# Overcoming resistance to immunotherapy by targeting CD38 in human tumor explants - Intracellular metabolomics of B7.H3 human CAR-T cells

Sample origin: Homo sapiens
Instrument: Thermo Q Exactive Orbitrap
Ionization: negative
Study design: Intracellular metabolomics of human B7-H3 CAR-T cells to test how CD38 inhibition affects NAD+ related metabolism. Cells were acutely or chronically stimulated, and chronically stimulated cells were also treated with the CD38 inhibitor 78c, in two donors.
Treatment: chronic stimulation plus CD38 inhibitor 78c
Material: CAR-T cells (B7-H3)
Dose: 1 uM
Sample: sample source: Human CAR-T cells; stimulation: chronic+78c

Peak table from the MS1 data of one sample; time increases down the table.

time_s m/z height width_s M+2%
253 82.030 1.7e5 116 -
253 241.083 1.7e5 6 -
253 164.083 1.6e5 21 -
254 178.050 6.2e5 26 -
254 155.082 3.0e5 23 -
254 124.053 2.0e5 31 -
254 366.109 1.8e5 10 -
254 277.044 1.7e5 31 -
254 319.067 1.5e5 46 -
256 133.040 7.2e5 30 -
256 367.105 6.8e5 10 -
256 443.111 6.2e5 12 -
256 153.990 5.9e5 17 -
256 195.041 5.2e5 25 -
256 241.035 5.0e5 22 -
256 409.078 2.0e5 19 -
256 379.068 1.7e5 15 -
256 361.007 1.6e5 17 -
256 395.063 1.6e5 41 -
256 286.028 1.5e5 19 -
257 532.141 4.4e5 25 -
257 283.029 4.1e5 15 -
257 399.056 4.0e5 19 -
257 359.035 3.0e5 22 -
257 371.126 2.2e5 12 -
257 112.012 1.8e5 21 -
257 507.115 1.7e5 12 -
257 152.054 1.7e5 95 -
257 371.062 1.5e5 37 -
257 123.060 1.4e5 36 -
259 285.025 1.2e6 19 -
260 193.061 8.5e5 37 -
260 335.078 1.4e5 12 -
261 103.003 1.1e6 21 -
261 395.968 2.6e5 28 -
261 155.034 2.5e5 75 -
261 396.960 1.6e5 27 -
263 238.035 3.2e5 29 -
263 215.056 2.9e5 37 -
263 321.063 1.4e5 14 -
264 134.047 5.7e5 15 -
264 257.981 1.5e5 28 -
264 374.099 1.5e5 23 -
265 121.052 1.2e6 3 -
265 163.062 1.0e6 5 -
265 148.051 9.9e5 5 -
265 136.051 9.7e5 5 -
265 122.036 9.3e5 5 -
265 131.036 9.1e5 5 -
265 134.036 7.7e5 5 -
265 171.067 6.6e5 5 -
265 175.062 6.1e5 5 -
265 108.020 5.9e5 6 -
265 133.052 5.5e5 5 -
265 157.052 5.3e5 5 -
265 159.067 5.1e5 6 -
265 95.025 4.8e5 5 -
265 107.025 4.7e5 5 -
265 189.078 4.6e5 7 -
265 125.035 4.5e5 5 -
265 118.041 4.4e5 5 -
265 91.030 4.2e5 5 -
265 150.067 4.2e5 5 -
265 147.067 4.0e5 5 -
265 124.051 4.0e5 5 -
265 186.078 3.9e5 6 -
265 152.046 3.9e5 5 -
265 82.041 3.8e5 5 -
265 161.047 3.8e5 7 -
265 202.073 3.8e5 8 -
265 111.020 3.7e5 5 -
265 92.025 3.6e5 5 -
265 187.062 3.6e5 6 -
265 149.046 3.4e5 6 -
265 162.067 3.3e5 6 -
265 138.067 3.3e5 5 -
265 164.046 3.2e5 7 -
265 166.062 3.0e5 8 -
265 214.073 2.9e5 7 -
265 123.020 2.9e5 7 -
265 96.009 2.9e5 9 -
265 178.062 2.9e5 7 -
265 173.046 2.8e5 9 -
265 97.040 2.8e5 7 -
265 172.062 2.6e5 10 -
265 150.031 2.5e5 5 -
265 130.041 2.4e5 5 -
265 146.036 2.4e5 5 -
265 127.051 2.3e5 9 -
265 176.046 2.1e5 9 -
265 135.020 1.9e5 5 -
265 177.040 1.9e5 15 -
265 201.077 1.8e5 9 -
265 212.093 1.5e5 9 -
265 203.057 1.4e5 12 -
266 208.028 6.1e5 22 -
266 224.103 1.8e5 37 -
267 307.112 8.8e5 60 -
267 477.099 3.6e5 14 -
267 228.126 3.4e5 56 -
267 208.119 2.2e5 17 -
267 296.088 1.4e5 34 -
268 142.014 2.7e5 8 -
268 369.046 2.0e5 13 -
268 306.985 1.6e5 30 -
268 445.073 1.6e5 9 -
268 229.134 1.4e5 53 -
269 132.056 6.4e5 6 -
269 121.052 5.7e5 6 -
271 194.093 3.2e5 48 -
271 218.103 2.9e5 39 -
271 86.025 2.5e5 38 -
271 138.987 1.6e5 58 -
272 87.008 1.1e6 30 -
272 211.024 8.5e5 10 -
272 215.067 3.5e5 24 -
272 243.014 2.0e5 13 -
273 219.050 2.5e5 36 -
275 96.977 7.8e5 203 -
275 404.046 2.6e5 15 -
276 232.924 6.6e5 5 -
276 199.072 3.3e5 28 -
276 313.037 2.2e5 37 -
276 525.098 1.8e5 23 -
278 309.022 1.2e6 21 -
278 115.070 1.1e6 15 -
278 391.014 9.0e5 24 -
278 221.030 8.8e5 31 -
278 145.014 8.6e5 28 -
278 112.051 3.7e5 15 -
278 115.999 1.4e5 22 -
278 487.053 1.4e5 21 -
279 575.089 8.2e5 15 -
279 433.062 3.7e5 22 -
279 139.003 3.4e5 28 -
279 479.069 2.5e5 28 -
279 639.151 1.4e5 28 -
280 269.029 1.1e6 24 -
280 189.004 1.1e6 27 -
280 225.040 6.2e5 23 -
280 303.035 5.2e5 22 -
280 135.029 5.2e5 23 -
280 199.024 5.0e5 121 -
280 183.029 4.6e5 26 -
280 174.016 3.4e5 19 -
280 157.014 2.6e5 71 -
280 583.074 2.2e5 13 -
280 155.002 1.6e5 15 -
280 520.093 1.5e5 22 -
281 85.029 1.1e6 21 -
281 315.035 5.3e5 24 -
281 185.009 3.3e5 22 -
281 468.991 3.3e5 23 -
281 213.040 2.0e5 31 -
281 245.010 1.9e5 17 -
281 135.971 1.8e5 206 -
281 184.025 1.8e5 35 -
281 323.017 1.7e5 13 -
281 498.109 1.5e5 20 -
281 252.051 1.5e5 27 -
281 565.105 1.4e5 27 -
282 443.063 7.1e5 17 -
282 319.030 4.5e5 23 -
282 213.088 3.5e5 19 -
282 166.051 2.6e5 21 -
282 303.052 1.9e5 15 -
282 112.971 1.8e5 13 -
282 175.032 1.8e5 20 -
282 442.066 1.7e5 15 -
282 517.063 1.5e5 17 -
283 121.052 1.2e6 6 -
283 131.036 1.0e6 9 -
283 148.051 9.5e5 5 -
283 163.062 9.3e5 5 -
283 122.036 9.3e5 8 -
283 136.051 8.3e5 5 -
283 210.040 8.2e5 17 -
283 134.036 8.1e5 7 -
283 175.062 7.3e5 5 -
283 157.052 6.3e5 6 -
283 150.067 5.7e5 5 -
283 120.056 5.2e5 9 -
283 125.035 5.2e5 5 -
283 153.030 5.0e5 34 -
283 202.073 4.7e5 5 -
283 331.047 4.4e5 35 -
283 161.047 4.2e5 8 -
283 125.024 4.2e5 29 -
283 162.067 4.1e5 6 -
283 95.025 4.0e5 5 -
283 198.078 4.0e5 8 -
283 124.051 3.9e5 9 -
283 177.078 3.9e5 6 -
283 130.041 3.7e5 13 -
283 107.025 3.6e5 5 -
283 149.046 3.5e5 9 -
283 216.088 3.4e5 6 -
283 160.062 3.1e5 14 -
283 172.063 3.0e5 6 -
283 164.046 3.0e5 8 -
283 191.057 3.0e5 10 -
283 138.067 2.8e5 7 -
283 178.062 2.7e5 10 -
283 135.067 2.7e5 14 -
283 193.073 2.6e5 16 -
283 150.030 2.6e5 13 -
283 146.036 2.6e5 6 -
283 225.089 2.5e5 10 -
283 113.035 2.5e5 16 -
283 92.025 2.5e5 15 -
283 201.078 2.4e5 12 -
283 180.077 2.2e5 8 -
283 138.031 2.2e5 16 -
283 390.018 2.1e5 22 -
283 135.020 2.0e5 16 -
283 321.046 1.8e5 26 -
283 204.089 1.8e5 14 -
283 203.057 1.7e5 26 -
283 116.025 1.7e5 7 -
283 190.062 1.7e5 17 -
283 232.083 1.6e5 19 -
283 276.072 1.5e5 22 -
283 347.042 1.5e5 23 -
283 203.093 1.5e5 14 -
285 89.024 8.9e5 31 -
285 141.019 3.8e5 42 -
285 240.051 3.2e5 27 -
285 187.025 2.8e5 27 -
285 302.051 1.5e5 48 -
285 561.121 1.4e5 29 -
286 117.019 1.2e6 30 -
286 328.980 2.3e5 23 -
286 183.006 1.9e5 19 -
287 221.066 1.0e6 34 -
287 171.029 6.9e5 37 -
287 337.067 5.9e5 36 -
287 153.019 4.8e5 26 -
287 409.025 3.1e5 35 -
287 133.014 1.7e5 81 -
288 350.036 4.8e5 30 -
288 284.041 2.3e5 42 -
288 303.062 1.9e5 26 -
288 181.014 1.4e5 88 -
289 242.030 3.4e5 38 -
289 529.094 3.4e5 26 -
289 442.079 3.3e5 24 -
289 277.056 3.2e5 50 -
289 271.045 1.7e5 57 -
289 449.057 1.4e5 22 -
290 254.078 4.6e5 38 -
290 571.105 1.6e5 37 -
290 130.051 1.5e5 46 -
293 156.075 4.9e5 16 -
293 215.019 1.5e5 34 -
294 121.052 8.4e5 5 -
294 163.062 7.0e5 5 -
294 119.025 3.8e5 19 -
294 179.057 3.8e5 14 -
294 152.046 3.6e5 17 -
294 111.020 3.2e5 14 -
294 166.062 2.7e5 23 -
294 110.036 2.5e5 8 -
294 268.104 1.8e5 14 -
294 214.091 1.7e5 15 -
295 232.924 6.4e5 3 -
295 171.067 6.1e5 3 -
295 133.052 5.2e5 6 -
295 118.041 4.7e5 8 -
295 159.067 4.7e5 5 -
295 147.067 3.8e5 6 -
295 186.078 3.2e5 5 -
295 187.062 2.9e5 9 -
295 160.051 2.6e5 17 -
295 214.073 2.6e5 5 -
295 200.094 2.5e5 7 -
295 156.030 2.1e5 40 -
295 308.115 1.5e5 59 -
297 258.061 7.4e5 37 -
297 207.044 2.6e5 40 -
297 405.057 1.6e5 27 -
298 197.009 4.2e5 35 -
298 317.051 3.3e5 31 -
302 173.009 8.3e5 31 -
302 273.072 4.3e5 81 -
302 166.018 2.9e5 30 -
302 127.040 1.7e5 28 -
305 185.093 4.4e5 14 -
307 370.868 1.9e5 7 -
307 310.901 1.4e5 7 -
308 232.924 5.1e5 9 -
308 169.061 4.1e5 21 -
308 155.046 2.8e5 35 -
308 177.041 1.4e5 10 -
308 194.057 1.4e5 42 -
310 293.051 3.2e5 42 -
310 197.056 2.1e5 51 -
310 330.063 1.7e5 44 -
310 181.050 1.4e5 41 -
312 100.040 4.9e5 21 -
312 345.063 3.5e5 84 -
312 250.019 2.6e5 57 -
312 74.025 1.7e5 77 -
312 125.900 1.5e5 8 -
314 153.067 1.0e6 22 -
314 232.924 6.8e5 5 -
314 88.040 3.4e5 52 -
314 289.104 3.3e5 19 -
314 214.035 1.5e5 57 -
315 145.052 9.5e5 6 -
315 132.056 8.7e5 5 -
315 121.052 6.8e5 6 -
315 148.051 5.6e5 6 -
315 163.062 5.3e5 6 -
315 136.051 5.3e5 5 -
315 133.052 4.1e5 6 -
315 117.036 4.0e5 16 -
315 175.062 4.0e5 6 -
315 157.052 3.8e5 6 -
315 135.031 2.6e5 9 -
315 107.025 2.5e5 6 -
315 177.078 2.4e5 8 -
315 149.047 2.1e5 13 -
315 127.051 1.6e5 14 -
316 241.035 4.4e5 51 -
316 327.046 3.0e5 37 -
316 371.062 1.9e5 50 -
317 327.996 4.8e5 59 -
317 365.062 3.7e5 38 -
317 245.077 2.7e5 19 -
317 140.035 2.5e5 28 -
317 244.026 2.2e5 45 -
317 263.051 1.8e5 13 -
317 454.140 1.5e5 33 -
318 84.045 3.9e5 56 -
318 182.046 2.9e5 31 -
318 170.996 2.5e5 212 -
318 283.057 1.5e5 37 -
319 225.051 1.1e6 38 -
319 247.045 6.1e5 51 -
319 301.084 3.9e5 43 -
319 281.077 1.6e5 51 -
319 135.031 1.6e5 7 -
319 341.099 1.4e5 43 -
321 260.049 3.5e5 43 -
321 299.040 2.0e5 51 -
321 415.088 1.6e5 41 -
322 98.024 1.0e6 64 -
322 257.030 8.9e5 44 -
322 163.062 7.8e5 5 -
322 171.067 7.0e5 6 -
322 159.067 6.2e5 5 -
322 136.051 5.9e5 5 -
322 175.062 5.5e5 5 -
322 232.924 5.4e5 5 -
322 133.052 4.9e5 5 -
322 157.052 4.9e5 6 -
322 118.041 4.6e5 5 -
322 108.020 4.5e5 5 -
322 147.067 4.2e5 5 -
322 162.067 4.0e5 5 -
322 189.078 3.9e5 6 -
322 200.094 3.6e5 5 -
322 202.073 3.4e5 5 -
322 198.078 3.3e5 5 -
322 179.057 3.2e5 10 -
322 187.062 3.2e5 6 -
322 124.051 3.1e5 5 -
322 130.041 3.0e5 19 -
322 129.038 2.9e5 69 -
322 339.083 2.6e5 41 -
322 228.089 2.3e5 15 -
322 289.056 2.0e5 37 -
322 135.067 1.9e5 15 -
322 124.040 1.6e5 58 -
322 205.073 1.5e5 23 -
323 144.030 2.9e5 94 -
323 356.079 2.1e5 10 -
324 327.984 3.6e5 15 -
324 385.105 3.5e5 12 -
324 217.035 3.1e5 47 -
324 152.035 2.6e5 21 -
324 443.063 2.1e5 10 -
324 475.089 1.7e5 13 -
325 245.010 3.5e5 14 -
325 103.999 3.5e5 226 -
325 183.006 3.4e5 13 -
325 321.063 2.0e5 12 -
325 301.056 1.7e5 78 -
326 173.026 4.2e5 16 -
326 346.058 3.1e5 71 -
326 461.074 2.4e5 15 -
326 256.026 2.1e5 14 -
326 259.056 2.0e5 22 -
328 250.007 8.1e5 13 -
328 347.042 7.2e5 14 -
328 301.072 5.1e5 13 -
328 463.072 3.9e5 41 -
328 188.986 2.9e5 14 -
329 245.047 5.7e5 12 -
329 319.047 2.1e5 14 -
